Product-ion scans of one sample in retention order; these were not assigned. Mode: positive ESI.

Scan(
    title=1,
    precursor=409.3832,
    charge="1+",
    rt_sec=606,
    Mz=[69.0704, 81.0703, 95.0858, 107.0856, 109.1012, 111.1170, 121.1012, 123.1168, 135.1167, 137.1321, 149.1324, 161.1321, 163.1480, 203.1793],
    rel_int=[29, 48, 100, 22, 91, 24, 35, 45, 27, 39, 21, 16, 20, 23]
)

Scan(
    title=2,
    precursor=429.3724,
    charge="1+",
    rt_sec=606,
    Mz=[57.0705, 71.0860, 81.0702, 95.0857, 149.0958, 163.1115, 164.0828, 165.0907, 166.0941, 175.1107, 177.0902, 191.1061, 205.1227, 311.2932],
    rel_int=[18, 13, 7, 9, 10, 14, 10, 100, 6, 8, 13, 13, 11, 9]
)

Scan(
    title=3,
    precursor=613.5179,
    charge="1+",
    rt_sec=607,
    Mz=[69.0703, 71.0860, 81.0703, 165.0905, 166.0942, 167.0958, 217.1222, 218.1247, 335.2189, 336.2227],
    rel_int=[2, 2, 2, 18, 13, 3, 7, 3, 100, 12]
)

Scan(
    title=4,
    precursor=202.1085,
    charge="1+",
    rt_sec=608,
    Mz=[79.0295, 93.0450, 95.0607, 119.0606, 120.0558, 121.0640, 134.0713, 145.1008, 159.1169, 161.0820, 162.0871, 175.0977, 179.0924, 202.1105],
    rel_int=[5, 5, 2, 2, 13, 4, 3, 4, 2, 100, 4, 2, 5, 11]
)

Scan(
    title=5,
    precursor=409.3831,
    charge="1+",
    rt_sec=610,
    Mz=[69.0704, 81.0703, 95.0859, 107.0857, 109.1014, 111.1170, 121.1013, 123.1169, 135.1168, 137.1323, 149.1325, 243.2101, 271.2415, 409.3833],
    rel_int=[26, 43, 100, 19, 60, 26, 31, 34, 21, 34, 17, 16, 16, 18]
)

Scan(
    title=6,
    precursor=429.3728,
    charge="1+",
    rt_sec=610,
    Mz=[57.0706, 63.8863, 71.0861, 81.0703, 95.0859, 149.0958, 163.1115, 164.0832, 165.0909, 175.1116, 177.0909, 191.1062, 205.1220, 311.2936],
    rel_int=[16, 11, 13, 7, 6, 9, 15, 10, 100, 6, 10, 12, 13, 7]
)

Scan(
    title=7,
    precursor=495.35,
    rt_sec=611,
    Mz=[208.8831, 226.8931, 285.8154, 308.8074, 317.2084, 318.7917, 319.7953, 325.8100, 336.8023, 337.8031, 363.7881, 381.7993, 426.7967, 495.3441],
    rel_int=[11, 15, 18, 17, 14, 96, 7, 21, 100, 13, 12, 14, 8, 23]
)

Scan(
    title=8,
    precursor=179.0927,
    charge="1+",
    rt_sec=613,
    Mz=[56.0138, 68.0500, 95.0606, 97.0401, 97.0762, 105.0699, 110.0712, 120.0555, 136.0867, 137.0820, 138.1024, 161.0819, 162.1021, 179.0924],
    rel_int=[27, 6, 28, 15, 5, 4, 8, 5, 10, 100, 9, 5, 5, 15]
)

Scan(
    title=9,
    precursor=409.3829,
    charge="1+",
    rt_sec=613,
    Mz=[69.0704, 81.0703, 95.0858, 107.0857, 109.1014, 111.1170, 121.1012, 123.1169, 135.1167, 137.1324, 149.1323, 161.1322, 203.1794, 409.3826],
    rel_int=[31, 50, 100, 27, 80, 24, 39, 38, 27, 36, 19, 19, 19, 18]
)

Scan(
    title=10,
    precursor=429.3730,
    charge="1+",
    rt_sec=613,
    Mz=[57.0705, 64.0093, 71.0860, 81.0702, 95.0859, 109.1015, 149.0961, 163.1117, 164.0830, 165.0909, 177.0909, 191.1068, 205.1218, 311.2938],
    rel_int=[20, 20, 12, 8, 15, 12, 10, 12, 11, 100, 15, 11, 15, 15]
)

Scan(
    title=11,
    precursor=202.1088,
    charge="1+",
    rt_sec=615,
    Mz=[68.0499, 79.0294, 93.0450, 95.0606, 119.0604, 120.0557, 121.0640, 134.0712, 159.1166, 161.0820, 162.0867, 175.0977, 179.0921, 202.1086],
    rel_int=[2, 5, 5, 2, 3, 17, 5, 5, 3, 100, 5, 3, 5, 13]
)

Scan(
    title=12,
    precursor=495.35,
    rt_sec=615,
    Mz=[208.8835, 226.8939, 285.8149, 308.8078, 309.8151, 317.2078, 318.7921, 319.7974, 325.8107, 336.8026, 337.8052, 363.7888, 381.8000, 495.3435],
    rel_int=[10, 16, 21, 20, 18, 13, 100, 11, 20, 100, 13, 12, 13, 17]
)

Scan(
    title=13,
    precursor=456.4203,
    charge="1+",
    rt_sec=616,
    Mz=[57.0706, 60.0450, 64.0595, 69.0704, 70.0658, 71.0862, 81.0704, 93.0704, 95.0859, 107.0859, 109.1012, 147.1170, 161.1328, 456.4201],
    rel_int=[3, 11, 6, 3, 3, 3, 20, 6, 6, 3, 3, 3, 4, 100]
)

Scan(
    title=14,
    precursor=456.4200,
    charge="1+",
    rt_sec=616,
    Mz=[60.0450, 69.0704, 70.0656, 71.0860, 81.0703, 93.0702, 95.0859, 97.1016, 107.0856, 109.1010, 121.1010, 147.1166, 161.1318, 456.4197],
    rel_int=[17, 4, 4, 5, 29, 7, 8, 4, 5, 4, 4, 4, 4, 100]
)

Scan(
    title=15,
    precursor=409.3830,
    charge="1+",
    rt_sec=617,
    Mz=[64.0098, 69.0704, 81.0703, 95.0858, 107.0857, 109.1013, 111.1171, 121.1011, 123.1169, 135.1167, 137.1323, 149.1323, 161.1322, 217.1950],
    rel_int=[32, 30, 52, 100, 30, 91, 23, 49, 45, 35, 40, 29, 21, 20]
)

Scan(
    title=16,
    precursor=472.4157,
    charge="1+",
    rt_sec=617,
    Mz=[58.0295, 60.0452, 63.9793, 71.0861, 81.0704, 95.0859, 109.1015, 133.1010, 147.1165, 159.1171, 395.3677, 454.4046, 455.4085, 472.4157],
    rel_int=[26, 9, 17, 10, 28, 11, 10, 10, 10, 18, 17, 100, 25, 95]
)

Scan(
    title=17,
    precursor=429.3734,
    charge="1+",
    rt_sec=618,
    Mz=[57.0707, 71.0862, 81.0705, 85.1018, 95.0860, 109.1015, 149.0963, 163.1118, 164.0833, 165.0910, 177.0910, 191.1070, 205.1219, 311.2947],
    rel_int=[18, 16, 10, 10, 13, 10, 10, 15, 12, 100, 12, 15, 13, 13]
)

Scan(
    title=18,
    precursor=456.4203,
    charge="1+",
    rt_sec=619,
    Mz=[57.0705, 60.0450, 69.0704, 70.0656, 71.0861, 81.0703, 93.0702, 95.0858, 97.1014, 107.0857, 109.1012, 161.1324, 438.4093, 456.4195],
    rel_int=[3, 12, 3, 6, 4, 21, 5, 5, 3, 4, 3, 3, 4, 100]
)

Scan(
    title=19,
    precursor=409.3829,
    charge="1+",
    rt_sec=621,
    Mz=[63.9887, 69.0705, 81.0704, 95.0858, 107.0858, 109.1013, 111.1171, 121.1012, 123.1169, 133.1009, 135.1171, 137.1325, 149.1325, 175.1472],
    rel_int=[29, 23, 52, 100, 27, 87, 25, 44, 45, 21, 24, 50, 27, 21]
)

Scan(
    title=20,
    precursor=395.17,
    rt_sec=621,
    Mz=[57.0704, 63.9749, 81.0703, 95.0860, 96.0812, 98.0967, 99.1002, 109.1014, 147.1170, 159.1167, 182.1538, 311.1170, 312.1208, 395.1736],
    rel_int=[5, 9, 3, 3, 3, 100, 3, 2, 3, 3, 19, 58, 5, 3]
)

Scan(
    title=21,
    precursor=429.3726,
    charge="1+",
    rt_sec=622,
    Mz=[57.0706, 71.0861, 81.0702, 85.1015, 95.0857, 109.1014, 149.0959, 163.1115, 164.0829, 165.0909, 177.0908, 191.1066, 205.1221, 311.2941],
    rel_int=[23, 17, 8, 10, 8, 7, 9, 18, 9, 100, 15, 11, 11, 16]
)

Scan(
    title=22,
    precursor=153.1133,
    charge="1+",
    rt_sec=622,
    Mz=[59.0609, 68.0500, 70.0658, 85.0764, 95.0607, 97.0762, 109.0763, 110.0714, 111.0804, 111.0918, 112.0872, 135.0914, 136.0867, 153.1131],
    rel_int=[8, 11, 16, 10, 30, 9, 10, 17, 11, 30, 83, 7, 57, 100]
)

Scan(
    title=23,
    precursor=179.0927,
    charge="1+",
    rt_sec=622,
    Mz=[56.0137, 68.0499, 95.0607, 97.0399, 97.0761, 105.0702, 110.0712, 120.0555, 136.0870, 137.0820, 138.1021, 161.0822, 162.1023, 179.0927],
    rel_int=[45, 8, 32, 19, 8, 5, 11, 7, 16, 100, 7, 7, 7, 16]
)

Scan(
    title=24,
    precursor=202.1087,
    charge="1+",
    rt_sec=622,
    Mz=[68.0498, 79.0295, 93.0448, 114.9563, 119.0603, 120.0556, 121.0633, 134.0711, 145.1006, 161.0819, 162.0872, 175.0975, 179.0926, 202.1086],
    rel_int=[3, 4, 6, 3, 4, 19, 3, 3, 3, 100, 5, 3, 6, 14]
)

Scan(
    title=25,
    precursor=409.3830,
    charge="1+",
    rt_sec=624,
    Mz=[69.0704, 81.0703, 95.0858, 107.0856, 109.1014, 111.1169, 121.1013, 123.1169, 135.1167, 137.1320, 147.1168, 149.1326, 161.1324, 409.3811],
    rel_int=[23, 45, 100, 22, 79, 18, 33, 37, 25, 39, 19, 26, 20, 19]
)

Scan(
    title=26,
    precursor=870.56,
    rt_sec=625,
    Mz=[459.2175, 460.2232, 461.2350, 491.2422, 492.2522, 519.2384, 531.2385, 532.2446, 533.2546, 565.2824, 577.2438, 591.2594, 592.2678, 593.2756],
    rel_int=[17, 7, 3, 3, 5, 9, 6, 4, 100, 3, 3, 3, 38, 59]
)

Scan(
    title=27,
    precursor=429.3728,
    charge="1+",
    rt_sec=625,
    Mz=[57.0706, 63.9874, 71.0861, 81.0704, 85.1016, 95.0857, 149.0962, 163.1120, 164.0830, 165.0910, 177.0908, 191.1071, 205.1220, 311.2952],
    rel_int=[14, 20, 14, 7, 7, 9, 10, 14, 13, 100, 11, 11, 12, 9]
)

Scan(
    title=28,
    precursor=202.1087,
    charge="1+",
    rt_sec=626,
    Mz=[68.0499, 79.0296, 93.0452, 95.0606, 114.9565, 119.0602, 120.0556, 121.0636, 134.0714, 145.1014, 161.0820, 162.0868, 179.0927, 202.1090],
    rel_int=[3, 5, 7, 3, 3, 3, 18, 3, 5, 3, 100, 5, 6, 15]
)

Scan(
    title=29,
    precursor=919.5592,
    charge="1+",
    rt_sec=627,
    Mz=[475.2113, 476.2183, 477.2725, 491.2442, 492.2473, 503.2454, 504.2531, 506.2684, 518.2314, 519.2805, 531.2408, 535.2644, 549.2501, 563.2661],
    rel_int=[28, 19, 47, 100, 22, 45, 31, 20, 54, 67, 24, 43, 31, 70]
)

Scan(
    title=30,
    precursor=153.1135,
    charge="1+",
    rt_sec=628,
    Mz=[59.0611, 68.0499, 70.0657, 71.0610, 85.0766, 95.0607, 109.0764, 110.0717, 111.0806, 111.0919, 112.0873, 135.0916, 136.0869, 153.1133],
    rel_int=[11, 8, 18, 10, 13, 33, 11, 17, 10, 36, 79, 8, 61, 100]
)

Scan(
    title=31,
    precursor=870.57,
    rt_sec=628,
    Mz=[64.0065, 459.2176, 460.2241, 461.2336, 492.2518, 519.2394, 520.2415, 531.2394, 532.2456, 533.2549, 577.2457, 591.2609, 592.2679, 593.2758],
    rel_int=[3, 19, 7, 4, 4, 10, 3, 8, 6, 100, 3, 4, 36, 57]
)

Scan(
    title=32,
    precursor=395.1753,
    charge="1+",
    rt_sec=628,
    Mz=[63.9742, 81.0704, 95.0860, 96.0810, 98.0967, 99.1001, 109.1012, 182.1537, 311.1168, 312.1196],
    rel_int=[12, 3, 3, 3, 100, 3, 3, 16, 60, 4]
)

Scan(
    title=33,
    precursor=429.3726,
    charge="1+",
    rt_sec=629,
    Mz=[57.0705, 71.0859, 81.0702, 85.1016, 95.0859, 149.0958, 163.1118, 164.0829, 165.0909, 166.0944, 177.0906, 191.1066, 205.1224, 311.2935],
    rel_int=[14, 14, 7, 8, 7, 9, 11, 9, 100, 6, 11, 10, 14, 9]
)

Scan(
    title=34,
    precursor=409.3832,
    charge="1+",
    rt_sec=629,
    Mz=[69.0705, 81.0704, 83.0860, 95.0859, 107.0860, 109.1014, 111.1171, 121.1013, 123.1167, 135.1168, 137.1324, 149.1326, 161.1325, 217.1947],
    rel_int=[34, 54, 28, 100, 48, 90, 32, 59, 45, 38, 59, 37, 31, 41]
)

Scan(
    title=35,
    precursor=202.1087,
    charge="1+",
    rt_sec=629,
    Mz=[79.0295, 93.0451, 119.0605, 120.0557, 121.0636, 134.0714, 145.1013, 159.1172, 161.0820, 162.0860, 179.0930, 202.1089],
    rel_int=[6, 5, 4, 15, 4, 4, 2, 3, 100, 6, 6, 12]
)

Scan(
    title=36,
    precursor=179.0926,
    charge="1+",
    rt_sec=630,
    Mz=[56.0137, 68.0500, 95.0607, 97.0399, 97.0761, 109.0761, 110.0714, 136.0869, 137.0820, 138.1022, 161.0821, 161.1322, 162.1023, 179.0926],
    rel_int=[33, 6, 26, 18, 5, 5, 9, 11, 100, 7, 5, 5, 6, 15]
)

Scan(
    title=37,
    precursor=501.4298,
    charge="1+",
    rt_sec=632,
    Mz=[57.0706, 69.0705, 71.0860, 83.0859, 97.1014, 147.0800, 149.0958, 153.0908, 164.0830, 165.0909, 166.0941, 235.1326, 430.3797, 431.3844],
    rel_int=[8, 10, 6, 8, 8, 6, 9, 4, 13, 100, 8, 35, 8, 7]
)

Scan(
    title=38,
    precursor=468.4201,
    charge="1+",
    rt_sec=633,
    Mz=[60.0450, 67.0548, 69.0704, 81.0704, 84.0813, 93.0702, 95.0859, 107.0857, 109.1014, 121.1013, 123.1168, 135.1169, 152.1434, 468.4194],
    rel_int=[13, 20, 64, 100, 42, 20, 52, 23, 32, 20, 14, 27, 13, 32]
)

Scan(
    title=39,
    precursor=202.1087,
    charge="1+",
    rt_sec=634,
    Mz=[68.0500, 79.0294, 93.0450, 114.9565, 119.0608, 120.0558, 121.0640, 134.0714, 159.1167, 161.0820, 162.0884, 175.0978, 179.0932, 202.1083],
    rel_int=[2, 6, 7, 2, 4, 14, 4, 5, 2, 100, 5, 3, 5, 14]
)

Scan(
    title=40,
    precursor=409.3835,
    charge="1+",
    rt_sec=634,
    Mz=[69.0704, 81.0705, 95.0858, 107.0856, 109.1015, 111.1173, 121.1014, 123.1170, 133.1015, 135.1169, 137.1321, 149.1325, 203.1796, 217.1953],
    rel_int=[36, 58, 100, 30, 70, 27, 39, 53, 29, 34, 48, 35, 37, 28]
)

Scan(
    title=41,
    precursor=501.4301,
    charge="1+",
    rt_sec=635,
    Mz=[57.0705, 69.0705, 71.0860, 83.0860, 97.1015, 147.0799, 149.0956, 153.0912, 164.0828, 165.0909, 166.0944, 235.1325, 430.3799, 431.3824],
    rel_int=[8, 12, 6, 8, 7, 7, 7, 5, 14, 100, 8, 40, 8, 5]
)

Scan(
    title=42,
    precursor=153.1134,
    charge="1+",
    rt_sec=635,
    Mz=[59.0610, 68.0502, 70.0656, 71.0609, 85.0765, 95.0607, 109.0762, 110.0715, 111.0804, 111.0918, 112.0872, 122.0711, 136.0867, 153.1131],
    rel_int=[10, 12, 18, 11, 12, 25, 14, 19, 12, 26, 83, 8, 61, 100]
)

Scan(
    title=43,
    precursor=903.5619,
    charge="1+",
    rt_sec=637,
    Mz=[459.2175, 460.2252, 461.2303, 473.2332, 492.2519, 493.2545, 505.2201, 519.2382, 520.2440, 533.2526, 547.2753, 591.2598, 635.2862, 825.5318],
    rel_int=[22, 100, 30, 21, 61, 17, 31, 54, 31, 17, 21, 18, 21, 38]
)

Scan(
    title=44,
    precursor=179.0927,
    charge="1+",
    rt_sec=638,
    Mz=[56.0138, 63.9156, 63.9194, 68.0500, 95.0607, 96.0559, 97.0400, 110.0715, 136.0868, 137.0821, 138.1023, 161.1321, 162.1028, 179.0930],
    rel_int=[24, 7, 8, 5, 28, 5, 13, 7, 7, 100, 6, 5, 5, 15]
)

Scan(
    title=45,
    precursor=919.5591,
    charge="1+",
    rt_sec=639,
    Mz=[81.0704, 476.2607, 485.2336, 503.2429, 504.2500, 513.2307, 515.2438, 531.2388, 532.2427, 541.2214, 559.2330, 591.2613, 592.2606, 659.2852],
    rel_int=[9, 15, 24, 28, 23, 17, 28, 100, 21, 10, 47, 45, 10, 13]
)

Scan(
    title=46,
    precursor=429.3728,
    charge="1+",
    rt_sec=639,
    Mz=[57.0706, 64.0288, 71.0860, 81.0702, 95.0857, 149.0963, 163.1116, 164.0830, 165.0909, 175.1118, 177.0912, 191.1067, 205.1218, 311.2937],
    rel_int=[17, 18, 10, 8, 8, 8, 11, 11, 100, 8, 11, 13, 13, 12]
)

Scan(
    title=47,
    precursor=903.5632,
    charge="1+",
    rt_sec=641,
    Mz=[459.2173, 460.2249, 461.2308, 473.2331, 492.2520, 493.2549, 505.2208, 519.2385, 520.2441, 533.2549, 547.2696, 593.2750, 635.2855, 825.5317],
    rel_int=[27, 100, 31, 16, 67, 15, 31, 59, 32, 18, 20, 16, 19, 19]
)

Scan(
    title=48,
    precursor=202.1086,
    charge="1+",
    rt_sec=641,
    Mz=[68.0500, 79.0297, 93.0449, 119.0601, 120.0556, 121.0639, 134.0712, 145.1016, 159.1166, 161.0820, 162.0880, 175.0971, 179.0925, 202.1088],
    rel_int=[3, 5, 5, 3, 13, 4, 4, 3, 3, 100, 6, 3, 6, 13]
)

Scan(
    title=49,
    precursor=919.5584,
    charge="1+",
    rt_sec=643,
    Mz=[459.2161, 476.2613, 485.2340, 503.2441, 504.2520, 513.2270, 515.2449, 531.2391, 532.2390, 541.2231, 559.2344, 591.2606, 599.2590, 659.2857],
    rel_int=[9, 19, 25, 51, 24, 14, 29, 100, 21, 10, 46, 50, 10, 10]
)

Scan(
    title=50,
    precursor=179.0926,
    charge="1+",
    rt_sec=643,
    Mz=[56.0138, 68.0499, 95.0606, 97.0399, 97.0761, 105.0699, 110.0712, 120.0556, 136.0869, 137.0821, 138.1023, 161.0819, 162.1024, 179.0922],
    rel_int=[37, 5, 27, 23, 6, 5, 10, 6, 20, 100, 11, 7, 8, 19]
)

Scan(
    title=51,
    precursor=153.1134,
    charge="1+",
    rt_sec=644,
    Mz=[59.0610, 68.0500, 70.0657, 71.0607, 85.0768, 95.0606, 109.0759, 110.0714, 111.0804, 111.0918, 112.0872, 135.0914, 136.0867, 153.1131],
    rel_int=[11, 11, 14, 13, 11, 30, 8, 15, 13, 32, 88, 8, 56, 100]
)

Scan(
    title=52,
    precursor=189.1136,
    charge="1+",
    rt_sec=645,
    Mz=[66.0344, 67.0295, 80.0499, 107.0606, 133.1010, 147.0663, 147.0781, 148.0867, 149.0820, 149.0931, 150.0898, 161.0819, 173.0819, 189.1132],
    rel_int=[21, 11, 9, 77, 8, 16, 6, 100, 29, 7, 12, 8, 5, 67]
)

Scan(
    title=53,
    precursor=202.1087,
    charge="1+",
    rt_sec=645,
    Mz=[68.0499, 79.0297, 93.0452, 95.0606, 114.9561, 119.0604, 120.0557, 121.0642, 134.0710, 145.1011, 161.0821, 162.0877, 179.0929, 202.1089],
    rel_int=[2, 5, 5, 3, 2, 3, 16, 4, 5, 3, 100, 5, 7, 12]
)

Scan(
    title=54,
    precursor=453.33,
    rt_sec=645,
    Mz=[187.0364, 208.8828, 226.8932, 285.8152, 291.8044, 308.8075, 309.8159, 318.7920, 325.8101, 326.8181, 336.8023, 363.7899, 381.8005, 453.3345],
    rel_int=[21, 20, 22, 23, 20, 67, 11, 100, 23, 17, 83, 15, 11, 11]
)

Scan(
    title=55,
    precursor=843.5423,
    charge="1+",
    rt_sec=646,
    Mz=[63.9216, 69.0704, 477.2644, 491.2063, 492.2125, 503.2443, 504.2464, 521.2549, 522.2604, 537.2476, 565.2451, 566.2424],
    rel_int=[13, 4, 7, 8, 6, 100, 21, 31, 6, 6, 35, 5]
)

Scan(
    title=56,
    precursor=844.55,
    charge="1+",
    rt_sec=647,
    Mz=[69.0705, 477.2671, 491.2050, 492.2116, 493.2581, 503.2443, 504.2474, 505.2524, 521.2554, 522.2579, 537.2482, 538.2539, 565.2448, 566.2483],
    rel_int=[5, 6, 8, 8, 4, 100, 52, 5, 26, 13, 4, 4, 30, 17]
)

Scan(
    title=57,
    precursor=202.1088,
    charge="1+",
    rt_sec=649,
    Mz=[79.0295, 93.0450, 95.0605, 114.9564, 120.0557, 121.0633, 134.0710, 145.1011, 161.0820, 162.0873, 175.0975, 179.0927, 202.1085],
    rel_int=[5, 6, 3, 3, 13, 4, 6, 3, 100, 4, 3, 5, 15]
)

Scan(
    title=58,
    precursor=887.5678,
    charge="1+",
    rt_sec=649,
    Mz=[459.2161, 473.2311, 515.2435, 531.2399, 533.2543, 534.2574, 549.2505, 575.2687, 592.2698, 593.2749, 594.2792, 827.5444, 828.5444, 887.5621],
    rel_int=[34, 23, 20, 22, 73, 19, 17, 22, 29, 100, 19, 58, 25, 42]
)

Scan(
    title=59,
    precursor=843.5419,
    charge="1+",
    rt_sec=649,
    Mz=[69.0704, 475.2501, 477.2677, 491.2070, 492.2130, 493.2668, 501.2281, 503.2444, 504.2478, 521.2550, 522.2584, 537.2507, 565.2448, 566.2481],
    rel_int=[3, 2, 5, 8, 6, 3, 2, 100, 20, 29, 6, 6, 36, 7]
)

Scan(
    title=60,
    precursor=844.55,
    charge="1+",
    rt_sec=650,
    Mz=[69.0705, 420.2295, 477.2656, 491.2068, 492.2115, 503.2439, 504.2472, 505.2527, 521.2546, 522.2572, 537.2503, 538.2546, 565.2443, 566.2476],
    rel_int=[3, 3, 6, 7, 8, 100, 52, 6, 30, 16, 6, 3, 31, 19]
)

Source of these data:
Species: Euphorbiaceae
MS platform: Q-Exactive Plus
Preparation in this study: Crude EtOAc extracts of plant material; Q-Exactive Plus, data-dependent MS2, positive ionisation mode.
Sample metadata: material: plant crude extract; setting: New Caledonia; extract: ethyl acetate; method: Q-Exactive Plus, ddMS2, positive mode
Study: New Caledonian Euphorbiaceae part1
Repository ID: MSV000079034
